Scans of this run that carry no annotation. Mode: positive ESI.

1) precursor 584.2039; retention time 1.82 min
325.0887 100
240.9946 75
403.0552 67
242.0024 64
215.0132 49
231.0267 36
147.0361 35
212.9967 29
454.1362 24
385.0450 21
177.0131 18
326.0910 17
437.1477 14
379.1037 14
566.1909 12
404.0595 12
181.0259 11
149.0512 11
259.0052 10
327.0861 10
243.0000 10
254.0484 9
186.9786 8
455.1508 8
308.0610 8
118.0074 8
405.0526 8
436.1287 7
288.0551 7
357.0468 7
217.0091 7
293.0887 7
421.0655 6
199.0518 6
205.0281 6
148.0384 6

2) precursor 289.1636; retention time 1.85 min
144.0786 100
84.0517 29
130.0618 19
119.9857 10
170.1332 8
86.0655 6
131.9859 6
112.0602 5
218.1756 5
70.0345 5
145.0795 4
212.9980 4
72.0506 4
129.0739 4
85.0516 3
95.0344 3
171.0610 3
136.0525 3
86.0301 2
120.0552 2
175.0998 2
142.0963 2
157.0840 2
110.0354 2
133.0749 2
198.0785 2
181.0441 2
130.0223 2
271.1625 2
192.0540 2
114.0683 2
147.0383 2
161.0738 2
103.0267 2
111.9937 2
236.1429 2

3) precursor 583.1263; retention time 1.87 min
240.9943 100
403.0558 97
242.0023 74
215.0139 63
212.9979 46
325.0885 45
385.0429 29
147.0369 19
404.0567 19
243.0038 19
231.0279 19
186.9805 16
405.0545 14
583.1237 11
244.0002 11
259.0063 11
566.1947 10
326.0908 9
454.1359 9
421.0667 9
437.1530 7
359.0647 7
149.0531 6
386.0456 6
217.0079 6
293.0868 5
214.0021 5
422.0699 5
177.0126 5
216.0156 5
155.0605 5
285.0218 5
327.0853 4
187.0199 4
375.0665 4
283.0088 3

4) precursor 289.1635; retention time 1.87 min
144.0788 100
84.0522 41
131.9874 34
130.0622 34
170.1342 31
218.1751 17
142.1005 12
112.0617 12
212.9961 11
217.0231 11
175.0995 10
136.0512 10
143.0979 8
86.0682 8
145.0813 7
133.0387 7
86.0303 7
199.0068 7
157.1110 7
255.0948 6
177.0468 6
149.0333 6
142.0641 5
120.0530 5
196.0574 5
172.1150 5
127.0626 5
128.0850 5
169.0052 5
70.0346 5
85.0541 5
95.0335 5
152.1214 5
235.0387 5
229.1387 4
246.1035 4

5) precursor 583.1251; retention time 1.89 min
403.0559 100
240.9953 93
242.0019 84
215.0138 77
212.9976 35
385.0443 27
325.0882 20
404.0598 14
421.0671 14
259.0076 13
186.9799 13
243.0047 10
386.0473 10
405.0541 10
243.9991 9
216.0159 8
217.0088 8
231.0255 7
147.0357 7
583.1229 7
359.0649 6
357.0451 6
283.0049 5
387.0414 5
259.0400 4
213.9999 4
127.9895 3
325.0224 3
437.1407 3
177.0130 3
581.2537 3
423.0703 3
454.1360 3
365.0996 3
297.0246 2
149.0502 2

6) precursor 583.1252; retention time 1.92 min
403.0558 100
242.0009 86
240.9945 81
215.0135 66
385.0430 28
212.9986 27
404.0590 18
259.0077 13
405.0556 12
421.0662 11
243.0024 11
283.0061 8
244.0014 8
583.1264 8
216.0151 8
186.9792 6
214.0036 6
422.0739 5
357.0480 5
359.0655 4
217.0116 4
325.0887 4
97.0014 4
127.0124 4
386.0475 4
86.0667 3
84.9990 3
387.0446 2
297.0226 2
245.1715 2
261.0036 2
406.0549 2
454.1350 2
129.0774 2
72.0486 2
423.0661 2

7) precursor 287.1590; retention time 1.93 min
142.0998 100
170.1331 62
130.0609 41
129.0788 29
218.1750 19
86.0668 18
142.0639 17
84.0521 17
143.0951 15
217.0213 14
175.0997 12
72.0497 10
180.9967 10
244.1486 10
170.0607 8
255.0964 8
213.1086 8
144.0777 8
84.0152 8
271.1632 7
116.0441 7
268.1519 7
100.0494 7
171.1358 7
114.0645 6
157.1157 6
70.0347 6
285.0593 6
115.0603 6
86.0298 6
141.0797 6
157.0842 6
199.0054 6
229.1385 5
223.0458 5
193.1174 5

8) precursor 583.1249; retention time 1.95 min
403.0559 100
240.9947 93
242.0028 93
215.0134 75
212.9989 33
385.0435 30
404.0564 22
259.0063 15
283.0041 14
421.0659 13
405.0568 11
243.0014 11
186.9807 10
583.1205 8
359.0636 7
97.0006 6
243.9980 6
214.0026 6
386.0541 5
217.0109 5
216.0218 5
326.1529 3
297.0235 3
155.0052 3
261.0065 3
360.0670 3
387.0496 3
136.0518 2
127.9915 2
365.0958 2
580.2944 2
110.0469 2
581.3212 2
285.0252 2
86.0684 2
253.0818 2

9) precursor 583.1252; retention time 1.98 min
403.0552 100
240.9955 85
242.0015 82
215.0130 76
212.9977 41
385.0450 25
283.0060 24
421.0650 17
259.0063 14
243.0052 13
404.0628 11
405.0527 10
186.9810 9
216.0125 8
583.1274 8
359.0653 8
284.0118 7
214.0056 6
243.9967 6
357.0519 6
386.0486 6
580.3043 6
395.2148 5
217.0078 5
322.1607 5
155.0069 5
558.0134 5
387.0497 4
180.0491 4
213.0567 4
187.0902 4
422.0661 4
197.1124 4
187.9840 3
297.0289 3
97.0005 3

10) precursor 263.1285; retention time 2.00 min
120.0553 100
228.9944 90
104.0250 63
159.9666 61
187.9646 59
211.9672 52
157.9533 48
172.9522 37
144.9562 34
72.0504 32
129.9535 30
168.0136 30
169.1145 28
146.0038 28
183.9688 25
200.9977 24
158.9574 23
141.0787 22
182.9496 21
155.9889 20
86.0671 20
60.9793 19
91.0263 18
110.0431 18
196.0126 18
215.1217 17
84.9995 17
70.0338 16
103.0278 16
185.9531 16
231.0067 15
212.9953 14
112.0593 14
140.9885 13
217.9763 13
172.9785 13

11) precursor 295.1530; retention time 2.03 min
136.0518 100
119.0238 21
91.0253 15
137.0550 9
105.0063 6
120.0557 5
129.0777 3
86.0672 3
121.0399 2
118.0408 2
120.0270 2
161.0835 2
92.0293 2
84.0512 1
138.0558 1
162.0311 1
107.0218 1
173.0680 1
154.0665 1
147.0674 1
205.0269 1

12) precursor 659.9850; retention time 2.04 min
217.1009 100
227.0858 36
443.2067 32
298.1289 16
129.0789 14
658.3906 11
199.0906 10
444.2159 9
365.0939 9
514.2640 8
345.1675 8
218.1055 7
425.1927 7
299.1332 7
230.0988 6
359.1517 6
283.0049 6
443.1548 6
658.3528 6
240.1181 6
346.1519 6
86.0653 6
427.1730 5
258.1244 5
625.2916 5
216.1077 5
400.1774 5
287.1244 5
316.1359 5
272.0914 5
393.2102 5
626.2983 5
364.1701 5
413.1595 5
555.3489 5
286.1252 4

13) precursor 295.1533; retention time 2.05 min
136.0518 100
119.0234 22
91.0254 16
137.0556 8
118.0396 3
86.0675 2
121.0380 2
120.0543 2
92.0278 2
107.0225 2
129.0760 2
109.0369 1
132.0783 1
105.0070 1
84.0515 1
120.0272 1
146.0050 1
84.0148 1
123.0311 1

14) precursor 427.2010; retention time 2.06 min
343.1550 100
216.1065 90
150.0678 73
198.0947 35
373.1651 31
391.1807 27
244.0821 23
182.0978 23
344.1586 22
166.0649 21
180.0813 18
217.1092 15
292.1038 12
120.0570 12
154.0646 11
72.0494 10
341.1416 10
265.1383 10
297.1499 9
409.1915 9
392.1759 9
129.0771 8
136.0526 8
374.1724 8
86.0673 7
345.1704 6
210.0953 6
310.1212 6
275.1255 6
102.0293 5
181.0843 5
143.0949 5
248.0807 5
213.1107 5
196.0794 4
201.1013 4

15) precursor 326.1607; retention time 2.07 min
280.1516 100
110.0438 18
212.9973 15
326.1591 13
281.1559 13
262.1406 10
253.1408 6
265.1404 5
95.0338 4
153.0441 4
129.0781 4
229.1392 4
70.0329 3
209.0745 3
84.0505 3
236.1592 3
84.9979 3
235.1276 2
105.0417 2
99.0551 2
139.0259 2
266.1461 2
263.1397 2
207.0421 2
112.0592 2
324.1787 2
225.0514 2
86.0679 2
164.0557 2
179.0413 2
282.1709 2
91.0254 2
148.0536 2
186.1062 2
128.0809 1
215.0998 1

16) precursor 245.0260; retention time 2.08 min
212.9975 100
184.9640 23
156.9669 18
159.9670 12
214.0003 9
214.9945 7
202.0038 5
245.0262 5
141.9968 4
185.0004 4
84.9985 4
141.9543 3
158.9601 2
185.9669 2
157.9674 2
84.0514 2
124.9921 2
143.9714 1
129.9546 1
186.9613 1
161.9647 1
129.0773 1
127.9906 1
169.9520 1

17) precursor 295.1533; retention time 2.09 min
136.0517 100
119.0233 22
91.0255 16
137.0555 7
86.0670 2
121.0405 2
120.0551 2
118.0395 2
120.0276 1
84.0515 1

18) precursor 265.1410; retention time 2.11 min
120.0555 100
72.0494 63
166.0652 22
121.0586 6
103.0268 5
187.9656 3
131.0252 3
116.0457 2
85.0000 2
218.0689 2
149.0368 2
73.0534 2
70.0331 2
107.0226 2
146.0383 1
167.0677 1
86.0667 1
175.0993 1
159.9679 1
110.0429 1

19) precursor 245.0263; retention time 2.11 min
212.9977 100
184.9646 28
156.9673 19
159.9667 13
214.0003 9
214.9939 6
141.9962 5
245.0265 5
202.0053 4
141.9552 4
158.9619 3
185.0010 3
84.9990 3
186.9604 3
143.9707 2
185.9678 2
185.9796 2
112.9896 2
129.9526 2
124.9927 2
230.0014 2
157.9718 1

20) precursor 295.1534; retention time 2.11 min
136.0518 100
119.0235 19
91.0255 13
137.0556 8
86.0677 2
92.0296 2
120.0554 1
121.0382 1
118.0406 1
120.0270 1

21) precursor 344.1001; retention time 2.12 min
285.0233 100
212.9977 73
257.0269 22
256.9904 19
344.0999 13
286.0261 10
287.0202 10
214.0009 7
214.9941 6
197.0194 4
86.0673 3
242.0022 3
114.0286 3
257.9935 3
259.0216 2
258.0298 2
240.9949 2
184.9645 2
258.9882 2
168.9682 2
228.9941 2
229.0306 1
155.0974 1
200.1219 1

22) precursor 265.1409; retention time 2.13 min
120.0553 100
72.0497 56
166.0655 21
121.0588 8
103.0276 5
84.9991 5
218.0677 5
131.0241 4
149.0377 3
140.0833 3
187.9639 3
116.0440 3
186.0941 2
107.0225 2
105.0082 2
73.0532 2
172.0585 1
86.0672 1
93.0411 1
146.0369 1
167.0699 1

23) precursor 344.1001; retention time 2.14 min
285.0235 100
212.9979 77
257.0267 23
256.9906 20
286.0264 11
344.0998 10
287.0202 10
214.0002 8
214.9937 6
197.0197 4
242.0019 3
114.0288 3
184.9641 3
258.0294 3
259.0240 2
257.9934 2
240.9952 2
168.9680 2
228.9952 2
86.0672 1
258.9878 1
229.0314 1
255.0118 1
169.9879 1
104.0797 1

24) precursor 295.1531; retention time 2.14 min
136.0519 100
119.0235 20
91.0256 15
137.0554 6
118.0393 2
120.0268 2
121.0396 1
86.0674 1
129.0779 1

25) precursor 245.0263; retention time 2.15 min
212.9981 100
184.9646 24
156.9671 21
159.9678 15
214.0008 8
214.9940 6
245.0254 6
141.9533 5
141.9964 5
202.0027 5
187.0555 4
158.9610 4
86.0671 4
184.9989 4
85.0006 3
243.0842 3
143.9695 3
186.9613 2
155.9360 2
84.0506 2
180.0157 2
230.0013 2
215.0896 2
124.9908 2
169.9882 2
129.9543 2
170.9885 2
139.0079 2
131.9677 2
185.9690 2
126.0117 2
228.0632 2
105.0431 1
87.9917 1
133.0779 1
169.9510 1

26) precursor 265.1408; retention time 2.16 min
120.0555 100
72.0497 57
166.0655 19
218.0675 8
84.9990 7
121.0587 6
103.0268 6
131.0250 4
186.0937 4
140.0839 3
149.0376 3
172.0586 2
73.0516 2
146.0383 2
167.0676 2
107.0219 2
187.9638 2
116.0445 2
120.9710 1
105.0071 1
124.0879 1
119.9862 1

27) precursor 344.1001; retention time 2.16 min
285.0233 100
212.9978 77
257.0269 22
256.9907 20
344.0993 11
286.0264 11
287.0204 9
214.0010 8
214.9947 6
197.0192 4
242.0022 3
114.0291 3
258.0295 3
184.9644 3
257.9939 2
240.9947 2
258.9870 2
259.0238 2
228.9941 2
229.0299 2
168.9683 1
185.9828 1

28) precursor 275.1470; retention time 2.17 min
116.0441 100
212.9987 25
215.0132 24
86.0667 13
86.0306 12
110.0456 12
120.0549 9
84.0510 8
136.0509 7
189.9795 6
112.0613 5
129.0763 5
84.0154 5
144.0596 4
117.0461 4
144.0848 4
124.0629 4
81.0393 4
175.0991 3
123.0540 3
131.0235 3
177.0730 3
145.0406 3
137.0563 3
187.0675 3
185.0849 3
159.9653 3
192.0478 3
214.0027 3
186.1044 3
158.9826 3
158.0263 3
173.1170 3
273.1571 3
113.0449 3
130.0763 2

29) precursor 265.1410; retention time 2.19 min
120.0552 100
72.0494 48
166.0655 22
218.0673 10
84.9984 9
121.0586 9
103.0269 7
140.0838 6
186.0933 5
105.0059 5
116.0448 4
131.0246 4
120.9702 3
149.0377 2
73.0529 2
187.9639 2
121.0400 2
167.0693 2
172.0597 2
124.0860 2
70.0334 1
99.0529 1
112.0865 1
107.0230 1
207.0468 1
219.0702 1

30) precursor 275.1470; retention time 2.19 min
116.0444 100
212.9986 22
215.0130 21
86.0306 13
84.0517 9
110.0440 8
189.9834 7
117.0492 7
86.0657 6
103.0259 5
144.0776 5
120.0574 4
187.0190 4
184.9669 4
70.0331 4
170.0399 4
127.9908 4
88.0094 4
159.9684 3
216.0143 3
143.0933 3
96.0166 3
146.0414 3
129.0784 3
84.0149 3
189.0404 3
130.0644 3
136.0538 3
166.0253 3
191.0965 3
114.0680 3
118.0093 3
161.0369 3
141.0428 3
215.1207 3
243.0532 3

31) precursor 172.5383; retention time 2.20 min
104.0800 100
156.9676 44
159.9673 27
158.9614 16
141.9536 11
124.9923 10
105.0824 8
113.9226 7
157.0758 6
152.9883 6
157.9635 5
88.9221 5
112.9934 5
114.0288 5
141.9966 5
128.0456 5
87.9912 4
161.9645 4
143.9833 4
101.9196 4
97.9798 4
155.9717 4
83.0211 4
121.9930 3
139.0088 3
84.9292 3
117.0473 3
144.0100 3
116.0215 3

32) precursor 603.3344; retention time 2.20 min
199.1251 100
171.1279 80
407.2240 52
310.1655 52
411.2148 45
601.3339 43
201.1049 42
328.1753 38
312.1449 35
173.0702 33
603.3380 31
173.1088 30
240.9931 29
213.1082 28
116.0449 27
229.1030 25
175.0884 24
129.0796 24
213.0689 22
429.2309 22
510.2869 21
504.2813 21
86.0662 20
72.0489 20
330.1568 19
110.0466 19
203.0857 18
183.1301 15
600.2797 15
185.1469 15
213.1420 15
243.1181 14
147.0527 14
286.1283 14
231.0813 14
102.0281 14

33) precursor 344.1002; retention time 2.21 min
285.0234 100
212.9979 89
256.9906 24
257.0270 24
344.0992 11
286.0263 11
214.0006 9
287.0206 8
214.9943 7
197.0199 6
114.0289 4
242.0023 3
184.9647 3
257.9929 3
259.0239 3
258.0293 2
240.9933 2
228.9938 2
229.0297 2
258.9867 2
168.9682 2
185.9825 1
255.0115 1
159.9667 1
156.9672 1

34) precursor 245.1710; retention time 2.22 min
86.0675 100
212.9985 18
132.0774 14
215.0880 10
243.0853 9
120.0556 8
99.0157 7
225.0767 7
87.0717 6
128.0820 6
210.1292 6
129.0780 6
123.0523 6
184.9628 6
156.9657 5
84.0144 5
110.0442 5
228.0643 5
105.0425 4
173.0739 4
187.0621 4
158.9621 4
95.0590 4
95.0202 4
130.0617 4
103.0257 4
153.0679 4
215.0513 4
136.0361 4
186.9815 3
176.0072 3
186.0524 3
81.0430 3
183.1307 3
184.0596 3
142.0323 3

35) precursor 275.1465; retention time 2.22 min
116.0444 100
215.0137 80
212.9976 35
86.0307 29
86.0675 22
84.0507 19
170.0388 14
189.9821 13
110.0448 12
120.0543 11
84.0137 9
127.9913 9
216.0165 8
129.0796 7
88.0102 7
156.0561 7
217.0099 7
197.0851 7
102.0268 6
155.0390 6
95.0320 6
103.0261 6
99.9932 6
159.9657 6
188.0510 5
175.1005 5
155.0008 5
130.0322 5
143.9696 5
185.0840 5
171.9690 5
157.0864 4
195.0751 4
122.0354 4
147.0653 4
157.0527 4

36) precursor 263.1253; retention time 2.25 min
120.0551 100
84.9991 38
116.0445 25
103.0268 10
105.0070 10
86.0685 7
121.0592 6
70.0336 5
187.9654 5
159.9652 4
242.9924 4
72.0501 4
207.0482 3
112.0599 3
84.0517 3
263.1221 3
108.0546 3
99.9950 3
140.0853 3
175.0951 2
217.9788 2
134.0728 2
158.0376 2
118.0394 2
110.0432 2
155.0953 2
129.0757 2
136.0401 2
218.0706 2
144.0794 2
123.0551 2
166.0641 2
123.0184 2
175.0645 2
213.0006 2
189.9599 2

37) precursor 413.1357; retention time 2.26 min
136.0381 100
162.0197 63
281.0862 31
137.0407 8
163.0224 6
282.0888 5
110.0453 4
86.0673 4
129.0780 3
184.0526 3
120.0401 3
116.0461 3
70.0329 3
72.0503 3
173.1074 2
156.0551 2
201.1045 2
127.0612 2
84.0146 2
171.1278 2
213.1055 2
84.0511 2
327.1288 2
197.1087 2
411.2132 2
283.0890 2
203.0816 2
229.0992 1
214.1001 1
115.0607 1
155.0603 1
183.0922 1
102.0276 1
302.1611 1
171.0912 1
182.0719 1

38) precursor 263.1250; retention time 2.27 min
120.0552 100
116.0449 26
103.0274 11
84.9989 9
70.0339 7
121.0578 7
242.9922 5
84.0509 4
187.9659 4
159.9672 3
105.0071 3
157.0553 3
158.0394 3
129.0794 3
99.9958 2
93.0420 2
117.0471 2
86.0685 2
110.0456 2
231.0113 2
132.0206 2
130.0409 2
214.9934 1
173.9832 1
174.0713 1
155.9915 1
95.0227 1
134.0714 1
72.0485 1
101.9907 1
175.0677 1
142.0974 1
186.0919 1
112.0595 1
183.0758 1
199.1039 1

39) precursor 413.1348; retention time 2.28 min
136.0376 100
162.0195 67
281.0859 21
129.0773 14
86.0675 12
110.0443 10
137.0402 9
116.0450 8
156.0536 7
197.1106 6
199.0891 6
120.0397 5
185.1456 5
411.2168 5
84.0516 5
173.1082 5
158.0967 5
169.1124 5
163.0247 4
302.1612 4
183.0949 4
184.0523 4
327.1307 4
70.0343 4
171.0921 4
171.1299 4
143.0963 3
282.0890 3
203.0835 3
130.0245 3
227.1085 3
158.0709 3
183.1291 3
155.0936 3
213.1035 3
181.1137 3

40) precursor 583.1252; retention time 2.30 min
240.9946 100
212.9978 39
421.0665 35
215.0131 24
241.9976 15
403.0550 10
583.1243 9
242.9916 8
422.0706 7
213.9999 5
423.0631 4
186.9787 3
216.0164 3
259.0060 3
385.0438 2
217.0087 2
404.0576 2
301.0182 1
129.0778 1
86.0670 1

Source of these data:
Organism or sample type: Suillellus amygdalinus
Instrument: impact HD
Material: mushroom fruiting body tissue
Extract: methanol
Setting: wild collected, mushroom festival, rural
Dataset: Mount Pisgah Mushrooms 2019 Samples
Tags: Mushrooms, Mount Pisgah
